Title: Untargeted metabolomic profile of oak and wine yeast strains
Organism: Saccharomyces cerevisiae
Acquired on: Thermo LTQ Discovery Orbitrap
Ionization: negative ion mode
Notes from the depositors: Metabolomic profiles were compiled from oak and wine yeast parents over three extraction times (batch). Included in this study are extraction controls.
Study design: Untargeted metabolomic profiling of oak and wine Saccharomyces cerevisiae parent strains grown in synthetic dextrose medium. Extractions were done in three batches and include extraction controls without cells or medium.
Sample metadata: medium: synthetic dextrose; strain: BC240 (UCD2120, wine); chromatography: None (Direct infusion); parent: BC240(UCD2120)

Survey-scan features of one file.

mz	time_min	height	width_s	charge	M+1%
153.018	0.29	3.5e4	2	-	-
77.970	0.29	3.2e4	5	-	-
73.013	0.30	6.6e4	3	-	-
73.001	0.30	6.3e4	4	-	-
353.169	0.30	4.8e4	2	-	-
352.937	0.30	3.5e4	5	-	-
383.067	0.30	3.3e4	2	-	-
656.994	0.30	3.9e5	3	-	-
326.550	0.30	1.6e5	3	-	-
161.046	0.30	1.4e5	14	-	-
164.220	0.30	1.2e5	3	-	-
164.254	0.30	1.0e5	3	-	-
164.236	0.30	8.7e4	3	-	-
72.993	0.30	7.7e4	3	-	-
164.280	0.30	6.6e4	3	-	-
72.984	0.30	5.0e4	6	-	-
164.249	0.30	5.0e4	3	-	-
164.290	0.30	4.0e4	2	-	-
73.007	0.30	3.4e4	3	-	-
73.011	0.30	3.3e4	3	-	-
656.932	0.31	4.0e5	3	-	-
164.197	0.31	9.1e4	4	-	-
164.209	0.31	9.0e4	3	-	-
72.982	0.31	8.6e4	2	-	-
164.243	0.31	6.1e4	4	-	-
72.971	0.31	6.1e4	17	-	-
141.018	0.31	4.9e4	9	-	-
72.975	0.31	4.4e4	7	-	-
72.966	0.32	7.8e4	3	-	-
232.929	0.32	3.2e4	6	-	-
782.824	0.32	2.3e4	3	-	-
326.560	0.33	2.0e5	6	-	-
164.215	0.33	7.1e4	6	-	-
164.179	0.33	6.6e4	3	-	-
256.855	0.33	5.4e4	6	-	-
313.218	0.33	4.8e4	4	-	-
251.098	0.33	3.2e4	7	-	-
112.986	0.33	2.8e4	4	-	-
306.817	0.33	2.8e4	2	-	-
656.356	0.34	4.0e5	6	-	-
656.261	0.34	3.8e5	6	2	87
656.183	0.34	2.2e5	2	-	-
656.054	0.34	1.8e5	2	-	-
164.091	0.34	1.2e5	4	-	-
164.126	0.34	7.7e4	6	-	-
164.046	0.34	7.2e4	4	-	-
656.327	0.35	3.6e5	4	-	-
164.134	0.35	7.7e4	4	-	-
164.078	0.35	7.7e4	2	-	-
281.109	0.35	5.3e4	7	-	-
72.902	0.35	5.1e4	5	-	-
656.531	0.35	4.4e5	6	-	-
173.105	0.35	2.0e5	23	-	-
270.850	0.35	9.2e4	15	-	-
252.887	0.35	3.7e4	5	-	-
81.640	0.35	2.6e4	6	-	-
656.675	0.36	4.0e5	8	-	-
656.484	0.36	2.3e5	3	-	-
164.156	0.36	1.2e5	6	-	-
164.166	0.36	1.1e5	11	-	-
290.843	0.36	6.0e4	5	-	-
274.869	0.36	3.6e4	5	-	-
236.862	0.37	2.8e5	11	-	-
656.383	0.37	2.4e5	7	-	-
656.035	0.37	1.2e5	5	-	-
164.096	0.37	7.6e4	5	-	-
164.053	0.37	4.8e4	2	-	-
145.099	0.37	4.4e4	14	-	-
657.274	0.37	4.3e4	4	-	-
304.850	0.37	4.1e4	11	-	-
72.911	0.37	4.0e4	4	-	-
332.999	0.37	3.6e4	8	-	-
72.915	0.37	3.3e4	5	-	-
75.963	0.37	2.5e4	8	-	-
656.083	0.38	1.8e5	4	-	-
655.949	0.38	1.0e5	2	-	-
115.017	0.38	1.0e5	15	-	-
164.062	0.38	7.0e4	5	-	-
195.708	0.38	6.7e4	11	-	-
655.861	0.38	5.1e4	5	-	-
154.916	0.38	4.9e4	16	-	-
655.976	0.39	1.2e5	4	-	-
164.074	0.39	8.8e4	5	-	-
72.921	0.39	7.0e4	3	-	-
164.055	0.39	6.4e4	5	-	-
72.904	0.39	6.3e4	3	-	-
164.039	0.39	6.1e4	5	-	-
679.345	0.39	5.6e4	4	-	-
72.912	0.39	4.0e4	5	-	-
163.999	0.39	3.5e4	3	-	-
235.042	0.39	3.3e4	5	-	-
157.064	0.39	1.5e5	19	-	-
164.147	0.39	9.2e4	7	-	-
164.191	0.39	8.9e4	10	-	-
238.860	0.39	7.3e4	10	-	-
164.175	0.39	7.2e4	4	-	-
198.906	0.39	6.7e4	8	-	-
326.540	0.39	4.7e4	6	-	-
657.191	0.39	4.7e4	8	-	-
178.060	0.39	3.5e4	4	-	-
220.888	0.40	6.7e5	20	-	-
656.743	0.40	3.1e5	7	-	-
318.902	0.40	9.7e4	15	-	-
211.061	0.40	8.9e4	14	-	-
72.984	0.40	5.4e4	11	-	-
336.819	0.40	4.5e4	5	-	-
285.272	0.40	3.8e4	4	-	-
344.825	0.40	3.6e4	11	-	-
656.343	0.41	3.0e5	4	-	-
656.169	0.41	2.8e5	4	-	-
192.995	0.41	1.6e5	21	-	-
656.208	0.41	1.2e5	3	-	-
222.886	0.41	1.1e5	15	-	-
164.121	0.41	9.6e4	7	-	-
164.115	0.41	9.1e4	7	-	-
147.068	0.41	6.4e4	10	-	-
196.963	0.41	6.3e4	15	-	-
72.914	0.41	5.0e4	5	-	-
188.904	0.41	4.2e4	5	-	-
159.007	0.42	9.8e4	18	-	-
358.800	0.42	8.3e4	13	-	-
72.936	0.42	7.0e4	7	-	-
72.977	0.42	4.9e4	5	-	-
656.713	0.43	3.8e5	6	-	-
164.163	0.43	1.0e5	3	-	-
354.832	0.43	6.8e4	8	-	-
240.881	0.43	3.3e4	7	-	-
656.790	0.43	3.2e5	5	-	-
164.152	0.43	9.0e4	8	-	-
72.956	0.43	7.5e4	3	-	-
348.827	0.43	4.2e4	9	-	-
156.945	0.43	3.0e4	7	-	-
81.643	0.43	2.3e4	6	-	-
656.630	0.44	3.2e5	6	3	81
164.122	0.44	9.4e4	4	-	-
292.828	0.44	3.6e4	7	-	-
195.719	0.44	3.0e4	3	-	-
360.839	0.44	2.8e4	3	-	-
656.820	0.45	2.5e5	4	-	-
164.201	0.45	6.5e4	8	-	-
657.226	0.45	6.2e4	5	-	-
164.225	0.45	4.9e4	6	-	-
657.334	0.45	4.8e4	3	-	-
656.839	0.46	4.4e5	3	-	-
656.768	0.46	2.2e5	1	-	-
657.059	0.46	1.8e5	5	-	-
164.207	0.46	8.3e4	4	-	-
164.216	0.46	8.0e4	3	-	-
164.233	0.46	6.8e4	4	-	-
72.979	0.46	6.3e4	5	-	-
230.951	0.46	6.2e4	13	-	-
270.881	0.46	5.8e4	13	-	-
72.993	0.46	5.4e4	5	-	-
164.258	0.46	5.4e4	2	-	-
72.998	0.46	4.3e4	3	-	-
699.409	0.46	4.2e4	4	-	-
299.203	0.46	2.9e4	2	-	-
276.855	0.47	1.5e5	13	-	-
72.896	0.47	5.9e4	5	-	-
164.029	0.47	4.6e4	5	-	-
278.853	0.47	3.4e4	8	-	-
72.891	0.47	2.5e4	5	-	-
342.827	0.47	1.6e5	15	-	-
164.102	0.47	1.1e5	10	-	-
320.844	0.47	1.1e5	15	-	-
72.930	0.47	6.1e4	18	-	-
308.928	0.47	4.1e4	19	-	-
150.948	0.47	3.7e4	15	-	-
336.819	0.47	3.1e4	4	-	-
163.990	0.47	2.6e4	4	-	-
94.981	0.48	2.2e6	17	-	-
326.584	0.48	2.0e5	5	-	-
326.594	0.48	1.0e5	9	-	-
60.993	0.48	3.6e4	14	-	-
160.950	0.49	1.4e5	12	-	-
116.960	0.49	1.2e5	13	-	-
164.118	0.49	8.1e4	11	-	-
304.871	0.49	6.9e4	23	-	-
656.954	0.49	6.1e4	3	-	-
338.858	0.49	5.1e4	21	-	-
279.003	0.49	4.3e4	16	-	-
656.222	0.50	2.9e5	15	-	-
59.051	0.50	1.1e5	12	-	-
164.058	0.50	6.8e4	7	-	-
250.907	0.50	2.8e4	4	-	-
656.178	0.51	5.1e5	3	-	-
656.378	0.51	2.8e5	4	-	-
655.997	0.51	2.1e5	3	-	-
655.870	0.51	1.1e5	3	-	-
164.045	0.51	9.2e4	3	-	-
164.052	0.51	8.8e4	3	-	-
72.908	0.51	6.5e4	5	-	-
195.703	0.51	5.9e4	6	-	-
164.021	0.51	5.5e4	5	-	-
72.895	0.51	4.8e4	3	-	-
72.906	0.51	4.3e4	2	-	-
72.910	0.51	4.3e4	12	-	-
262.878	0.51	3.8e4	12	-	-
164.042	0.51	9.8e4	3	-	-
164.128	0.51	8.6e4	9	-	-
